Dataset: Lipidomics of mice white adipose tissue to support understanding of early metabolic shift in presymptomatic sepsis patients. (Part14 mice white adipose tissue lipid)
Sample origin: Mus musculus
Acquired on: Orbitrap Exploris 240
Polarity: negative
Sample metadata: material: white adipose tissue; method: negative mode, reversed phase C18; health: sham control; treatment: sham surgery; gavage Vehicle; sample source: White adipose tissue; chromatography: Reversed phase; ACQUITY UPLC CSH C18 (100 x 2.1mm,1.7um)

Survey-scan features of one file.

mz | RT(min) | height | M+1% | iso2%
353.200 | 3.07 | 1.4e5 | - | -
461.214 | 3.07 | 1.2e5 | - | -
491.359 | 3.08 | 1.3e5 | - | -
523.061 | 3.10 | 1.2e5 | - | -
384.161 | 3.11 | 3.3e5 | 26 | -
725.122 | 3.12 | 7.0e5 | 62 | 47
744.047 | 3.12 | 5.7e5 | 69 | 78
754.076 | 3.12 | 4.2e5 | 64 | -
493.241 | 3.12 | 1.9e5 | 22 | -
429.302 | 3.12 | 1.8e5 | - | -
299.002 | 3.12 | 1.2e5 | - | -
745.118 | 3.14 | 1.1e6 | 63 | 50
655.068 | 3.14 | 6.2e5 | - | -
656.068 | 3.14 | 4.8e5 | 59 | 23
808.572 | 3.15 | 9.6e5 | 41 | -
857.462 | 3.15 | 2.3e5 | - | -
288.936 | 3.16 | 6.0e5 | 19 | 14
717.105 | 3.16 | 5.1e5 | 53 | 40
310.931 | 3.16 | 3.8e5 | - | -
378.918 | 3.16 | 3.2e5 | - | -
868.431 | 3.16 | 3.0e5 | 71 | -
226.966 | 3.16 | 1.5e5 | - | -
777.415 | 3.16 | 1.3e5 | - | -
837.489 | 3.17 | 1.1e6 | 53 | 74
309.174 | 3.17 | 8.5e5 | 21 | -
305.215 | 3.17 | 7.9e5 | 25 | -
772.454 | 3.17 | 7.4e5 | 46 | -
242.943 | 3.17 | 7.4e5 | - | -
1470.183 | 3.17 | 7.1e5 | 70 | 41
790.586 | 3.17 | 5.9e5 | - | -
353.200 | 3.17 | 5.8e5 | 25 | -
1081.903 | 3.17 | 5.8e5 | 79 | 35
457.226 | 3.17 | 5.4e5 | 45 | -
445.275 | 3.17 | 5.2e5 | 25 | -
731.065 | 3.17 | 4.8e5 | - | -
632.181 | 3.17 | 4.6e5 | 31 | -
677.138 | 3.17 | 3.9e5 | 36 | -
397.226 | 3.17 | 3.8e5 | - | -
372.901 | 3.17 | 3.5e5 | - | -
700.169 | 3.17 | 3.5e5 | 39 | -
1469.184 | 3.17 | 3.3e5 | - | -
381.231 | 3.17 | 3.2e5 | - | -
541.257 | 3.17 | 2.9e5 | - | -
343.994 | 3.17 | 2.6e5 | - | -
508.281 | 3.17 | 2.6e5 | - | -
638.198 | 3.17 | 2.5e5 | - | -
625.124 | 3.17 | 2.2e5 | - | -
508.876 | 3.17 | 2.2e5 | - | -
759.539 | 3.17 | 2.1e5 | - | -
394.891 | 3.17 | 2.0e5 | - | -
845.403 | 3.17 | 2.0e5 | - | -
913.389 | 3.17 | 1.8e5 | 48 | -
781.557 | 3.17 | 1.7e5 | - | -
205.988 | 3.17 | 1.6e5 | - | -
447.063 | 3.17 | 1.5e5 | - | -
768.156 | 3.17 | 1.4e5 | - | -
648.154 | 3.17 | 1.4e5 | - | -
603.228 | 3.17 | 1.3e5 | - | -
693.112 | 3.17 | 1.3e5 | - | -
308.907 | 3.17 | 1.3e5 | - | -
446.905 | 3.17 | 1.3e5 | - | -
456.301 | 3.17 | 1.2e5 | - | -
639.557 | 3.18 | 1.2e6 | 45 | -
293.179 | 3.18 | 1.1e6 | 15 | -
472.176 | 3.18 | 9.1e5 | 23 | -
381.174 | 3.18 | 8.6e5 | 34 | -
403.306 | 3.18 | 8.1e5 | 30 | -
570.211 | 3.18 | 8.0e5 | 25 | -
738.473 | 3.18 | 7.5e5 | 42 | -
249.978 | 3.18 | 7.2e5 | - | -
780.520 | 3.18 | 7.0e5 | 57 | -
231.931 | 3.18 | 5.8e5 | - | -
337.205 | 3.18 | 5.1e5 | 24 | -
523.252 | 3.18 | 5.0e5 | 18 | -
709.520 | 3.18 | 4.7e5 | 53 | 26
739.565 | 3.18 | 4.4e5 | 57 | -
732.066 | 3.18 | 4.1e5 | 61 | 27
203.074 | 3.18 | 4.0e5 | - | -
609.151 | 3.18 | 3.9e5 | 40 | -
457.297 | 3.18 | 3.4e5 | 29 | -
429.179 | 3.18 | 3.4e5 | - | -
203.082 | 3.18 | 2.8e5 | - | -
729.453 | 3.18 | 2.6e5 | - | -
377.273 | 3.18 | 2.6e5 | - | -
201.071 | 3.18 | 2.6e5 | - | -
486.228 | 3.18 | 2.5e5 | - | -
936.419 | 3.18 | 2.5e5 | 67 | -
806.461 | 3.18 | 2.4e5 | - | -
319.231 | 3.18 | 2.4e5 | - | -
540.164 | 3.18 | 2.1e5 | - | -
500.228 | 3.18 | 2.1e5 | - | -
468.182 | 3.18 | 2.0e5 | - | -
708.426 | 3.18 | 1.9e5 | 44 | -
764.435 | 3.18 | 1.9e5 | - | -
427.178 | 3.18 | 1.9e5 | - | -
441.252 | 3.18 | 1.9e5 | - | -
767.436 | 3.18 | 1.7e5 | 55 | -
706.185 | 3.18 | 1.6e5 | 62 | -
316.887 | 3.18 | 1.6e5 | - | -
859.571 | 3.18 | 1.6e5 | - | -
